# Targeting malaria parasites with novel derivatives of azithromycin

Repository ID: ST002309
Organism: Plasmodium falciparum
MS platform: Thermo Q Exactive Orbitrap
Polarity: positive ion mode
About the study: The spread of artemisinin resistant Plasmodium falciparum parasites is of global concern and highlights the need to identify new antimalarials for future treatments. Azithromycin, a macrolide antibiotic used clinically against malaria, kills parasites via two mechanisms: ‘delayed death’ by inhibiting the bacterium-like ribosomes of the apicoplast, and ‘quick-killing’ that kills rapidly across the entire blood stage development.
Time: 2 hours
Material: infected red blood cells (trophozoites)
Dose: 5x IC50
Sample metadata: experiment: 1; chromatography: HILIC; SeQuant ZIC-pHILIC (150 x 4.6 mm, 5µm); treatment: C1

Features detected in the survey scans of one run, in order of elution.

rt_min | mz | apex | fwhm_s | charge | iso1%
11.85 | 1095.248 | 3.6e4 | 8 | - | -
11.85 | 1096.719 | 3.5e4 | 13 | - | -
11.85 | 332.258 | 3.1e4 | 8 | - | -
11.85 | 698.792 | 2.6e4 | 12 | - | -
11.86 | 288.203 | 1.6e5 | 27 | - | -
11.86 | 498.231 | 8.6e4 | 20 | - | -
11.86 | 429.193 | 6.4e4 | 12 | - | -
11.86 | 1189.721 | 5.4e4 | 9 | - | -
11.86 | 156.102 | 3.5e4 | 9 | - | -
11.88 | 215.129 | 3.6e4 | 6 | - | -
11.90 | 1063.749 | 5.7e4 | 7 | - | -
11.90 | 139.073 | 4.6e4 | 12 | - | -
11.90 | 1172.056 | 4.2e4 | 8 | - | -
11.90 | 581.837 | 3.4e4 | 11 | - | -
11.90 | 549.869 | 3.2e4 | 10 | - | -
11.91 | 769.811 | 9.5e4 | 111 | - | -
11.91 | 990.755 | 9.0e4 | 31 | - | -
11.91 | 178.107 | 4.4e4 | 13 | - | -
11.91 | 916.795 | 3.2e4 | 11 | - | -
11.93 | 727.819 | 1.2e5 | 23 | - | -
11.93 | 458.704 | 1.0e5 | 14 | 2 | 66
11.93 | 131.089 | 9.1e4 | 13 | - | -
11.93 | 1032.753 | 5.2e4 | 14 | - | -
11.94 | 894.419 | 9.4e4 | 13 | 1 | 43
11.94 | 1178.731 | 7.1e4 | 11 | - | -
11.94 | 1011.267 | 5.2e4 | 12 | - | -
11.94 | 633.348 | 3.0e4 | 34 | - | -
11.94 | 217.155 | 2.7e4 | 15 | - | -
11.96 | 842.801 | 1.8e5 | 144 | - | -
11.96 | 447.714 | 1.3e5 | 12 | 2 | 58
11.96 | 293.136 | 6.3e4 | 20 | - | -
11.96 | 948.767 | 5.5e4 | 15 | - | -
11.96 | 1053.261 | 4.6e4 | 15 | - | -
11.96 | 1231.712 | 3.8e4 | 13 | - | -
11.96 | 790.823 | 2.9e4 | 8 | - | -
11.98 | 179.107 | 9.0e4 | 12 | - | -
11.98 | 268.191 | 8.6e4 | 35 | - | -
11.98 | 213.123 | 6.3e4 | 12 | - | -
11.98 | 885.794 | 5.2e4 | 7 | - | -
11.98 | 874.803 | 3.8e4 | 21 | - | -
11.98 | 1144.067 | 3.7e4 | 12 | - | -
11.98 | 153.054 | 3.4e4 | 6 | - | -
11.99 | 747.830 | 1.6e5 | 120 | - | -
11.99 | 212.134 | 6.2e4 | 8 | - | -
11.99 | 916.295 | 4.3e4 | 7 | - | -
11.99 | 996.767 | 4.1e4 | 5 | - | -
11.99 | 352.754 | 4.0e4 | 9 | - | -
12.01 | 831.811 | 1.6e5 | 129 | - | -
12.01 | 212.112 | 6.4e4 | 18 | - | -
12.01 | 260.197 | 5.9e4 | 9 | - | -
12.01 | 140.068 | 4.6e4 | 10 | - | -
12.01 | 212.122 | 4.6e4 | 15 | - | -
12.01 | 329.005 | 3.7e4 | 9 | - | -
12.01 | 497.855 | 3.3e4 | 13 | - | -
12.02 | 248.124 | 9.6e4 | 24 | - | -
12.02 | 218.113 | 9.5e4 | 23 | - | -
12.02 | 400.244 | 8.0e4 | 39 | - | -
12.02 | 460.681 | 6.3e4 | 10 | - | -
12.02 | 717.830 | 4.4e4 | 29 | - | -
12.02 | 327.008 | 4.3e4 | 8 | - | -
12.02 | 118.050 | 3.4e4 | 6 | - | -
12.02 | 236.180 | 3.3e4 | 21 | - | -
12.02 | 239.089 | 3.0e4 | 11 | - | -
12.02 | 116.107 | 2.8e4 | 21 | - | -
12.02 | 1137.742 | 2.7e4 | 12 | - | -
12.02 | 453.893 | 2.6e4 | 9 | - | -
12.04 | 223.634 | 8.1e4 | 14 | - | -
12.04 | 167.034 | 6.7e4 | 9 | - | -
12.04 | 212.175 | 4.2e4 | 20 | - | -
12.04 | 312.217 | 3.4e4 | 12 | - | -
12.06 | 915.794 | 1.3e5 | 78 | - | -
12.06 | 1041.766 | 9.0e4 | 8 | - | -
12.06 | 302.565 | 3.9e4 | 9 | - | -
12.06 | 205.086 | 3.2e4 | 21 | - | -
12.07 | 643.838 | 1.2e5 | 13 | - | -
12.07 | 236.149 | 1.0e5 | 68 | - | -
12.07 | 453.277 | 6.9e4 | 124 | - | -
12.07 | 517.866 | 5.5e4 | 4 | - | -
12.07 | 497.337 | 4.2e4 | 25 | - | -
12.07 | 160.097 | 4.0e4 | 8 | - | -
12.07 | 202.043 | 3.7e4 | 13 | - | -
12.07 | 340.315 | 3.1e4 | 12 | - | -
12.09 | 161.096 | 7.0e4 | 12 | - | -
12.09 | 215.103 | 5.4e4 | 18 | - | -
12.09 | 357.282 | 4.7e4 | 7 | - | -
12.09 | 344.133 | 4.0e4 | 4 | - | -
12.10 | 506.873 | 7.0e4 | 8 | - | -
12.10 | 612.837 | 6.7e4 | 20 | - | -
12.10 | 195.088 | 3.4e4 | 8 | - | -
12.10 | 241.154 | 3.2e4 | 24 | - | -
12.10 | 217.155 | 2.8e4 | 11 | - | -
12.10 | 250.188 | 2.7e4 | 64 | - | -
12.10 | 527.886 | 2.7e4 | 31 | - | -
12.12 | 213.123 | 6.5e4 | 46 | - | -
12.12 | 1053.760 | 3.7e4 | 11 | - | -
12.14 | 1010.767 | 1.5e5 | 123 | - | -
12.14 | 284.135 | 5.7e4 | 20 | - | -
12.14 | 780.804 | 4.6e4 | 14 | - | -
12.14 | 770.311 | 4.2e4 | 25 | - | -
12.15 | 759.320 | 4.5e4 | 7 | - | -
12.15 | 969.776 | 4.0e4 | 5 | - | -
12.17 | 212.056 | 8.6e4 | 6 | - | -
12.17 | 453.223 | 3.9e4 | 7 | - | -
12.17 | 916.294 | 3.7e4 | 5 | - | -
12.18 | 110.071 | 6.3e4 | 27 | - | -
12.18 | 633.851 | 3.2e4 | 29 | - | -
12.18 | 1167.739 | 2.9e4 | 10 | - | -
12.20 | 621.856 | 1.7e5 | 119 | - | -
12.20 | 698.788 | 3.5e4 | 14 | - | -
12.20 | 402.144 | 3.1e4 | 14 | - | -
12.20 | 235.921 | 2.7e4 | 6 | - | -
12.20 | 296.052 | 2.6e4 | 8 | - | -
12.22 | 278.123 | 1.3e5 | 21 | - | -
12.22 | 247.129 | 1.0e5 | 15 | - | -
12.22 | 592.800 | 6.8e4 | 7 | - | -
12.22 | 1060.085 | 4.5e4 | 3 | - | -
12.22 | 453.893 | 4.0e4 | 10 | - | -
12.23 | 229.181 | 8.7e4 | 128 | - | -
12.23 | 227.152 | 5.9e4 | 89 | - | -
12.23 | 306.081 | 5.7e4 | 9 | - | -
12.23 | 342.265 | 4.4e4 | 7 | - | -
12.23 | 88.076 | 4.1e4 | 9 | - | -
12.23 | 272.233 | 4.0e4 | 10 | - | -
12.23 | 235.118 | 3.6e4 | 6 | - | -
12.25 | 297.119 | 8.4e4 | 14 | - | -
12.25 | 686.331 | 5.4e4 | 6 | - | -
12.25 | 212.061 | 4.9e4 | 5 | - | -
12.25 | 466.844 | 4.9e4 | 14 | - | -
12.25 | 1095.746 | 4.4e4 | 14 | - | -
12.25 | 374.238 | 4.1e4 | 13 | - | -
12.25 | 832.812 | 3.9e4 | 4 | - | -
12.25 | 170.140 | 3.3e4 | 9 | - | -
12.26 | 189.123 | 1.1e5 | 15 | - | -
12.26 | 864.783 | 8.4e4 | 8 | - | -
12.26 | 874.302 | 4.9e4 | 8 | - | -
12.26 | 854.291 | 3.5e4 | 6 | - | -
12.28 | 1105.737 | 6.6e4 | 45 | - | -
12.28 | 207.097 | 6.3e4 | 11 | - | -
12.28 | 340.203 | 4.4e4 | 24 | - | -
12.28 | 927.784 | 3.9e4 | 25 | - | -
12.28 | 177.091 | 2.9e4 | 29 | - | -
12.28 | 698.542 | 2.9e4 | 19 | - | -
12.30 | 453.293 | 4.7e4 | 38 | - | -
12.30 | 172.133 | 4.0e4 | 5 | - | -
12.30 | 118.075 | 3.6e4 | 4 | - | -
12.31 | 340.328 | 7.4e4 | 19 | - | -
12.31 | 227.213 | 5.5e4 | 12 | - | -
12.31 | 453.450 | 4.7e4 | 11 | - | -
12.31 | 118.123 | 4.6e4 | 7 | - | -
12.31 | 348.773 | 4.6e4 | 8 | - | -
12.31 | 462.851 | 3.7e4 | 6 | - | -
12.31 | 227.132 | 3.6e4 | 16 | - | -
12.31 | 213.178 | 3.5e4 | 26 | - | -
12.31 | 526.373 | 3.5e4 | 7 | - | -
12.31 | 327.158 | 3.2e4 | 9 | - | -
12.33 | 1262.714 | 5.9e4 | 11 | - | -
12.33 | 1273.708 | 3.6e4 | 19 | - | -
12.33 | 313.143 | 2.8e4 | 6 | - | -
12.35 | 452.359 | 5.8e4 | 13 | - | -
12.35 | 1158.719 | 4.9e4 | 10 | - | -
12.35 | 916.292 | 3.7e4 | 7 | - | -
12.35 | 759.822 | 3.7e4 | 7 | - | -
12.35 | 138.052 | 3.0e4 | 9 | - | -
12.35 | 1172.059 | 3.0e4 | 5 | - | -
12.36 | 212.078 | 1.0e5 | 71 | - | -
12.36 | 100.112 | 9.2e4 | 65 | - | -
12.36 | 195.122 | 7.2e4 | 79 | - | -
12.36 | 300.204 | 6.1e4 | 9 | - | -
12.36 | 927.286 | 4.4e4 | 28 | - | -
12.36 | 948.105 | 3.9e4 | 14 | - | -
12.36 | 1108.744 | 3.0e4 | 7 | - | -
12.36 | 145.097 | 2.9e4 | 7 | - | -
12.36 | 212.179 | 2.8e4 | 8 | - | -
12.36 | 212.017 | 2.7e4 | 10 | - | -
12.36 | 252.144 | 2.7e4 | 30 | - | -
12.38 | 663.848 | 1.9e5 | 73 | - | -
12.38 | 171.149 | 6.5e4 | 50 | - | -
12.38 | 317.171 | 6.1e4 | 34 | - | -
12.38 | 1096.722 | 3.6e4 | 13 | - | -
12.38 | 177.055 | 3.6e4 | 5 | - | -
12.38 | 568.873 | 3.4e4 | 8 | - | -
12.38 | 151.032 | 3.4e4 | 8 | - | -
12.39 | 1032.750 | 6.6e4 | 7 | - | -
12.39 | 147.076 | 6.0e4 | 13 | - | -
12.39 | 1242.705 | 4.7e4 | 9 | - | -
12.39 | 193.143 | 3.9e4 | 13 | - | -
12.41 | 789.820 | 1.6e5 | 139 | - | -
12.41 | 822.793 | 9.1e4 | 25 | - | -
12.41 | 495.883 | 5.7e4 | 7 | - | -
12.41 | 517.866 | 4.5e4 | 8 | - | -
12.41 | 227.156 | 3.8e4 | 20 | - | -
12.43 | 1094.749 | 1.0e5 | 30 | - | -
12.43 | 212.062 | 7.9e4 | 12 | - | -
12.43 | 340.225 | 7.5e4 | 121 | - | -
12.43 | 212.134 | 6.4e4 | 9 | - | -
12.43 | 340.191 | 6.2e4 | 12 | - | -
12.43 | 475.873 | 5.5e4 | 18 | - | -
12.43 | 227.138 | 4.4e4 | 12 | - | -
12.43 | 212.122 | 4.1e4 | 24 | - | -
12.43 | 435.855 | 4.1e4 | 20 | - | -
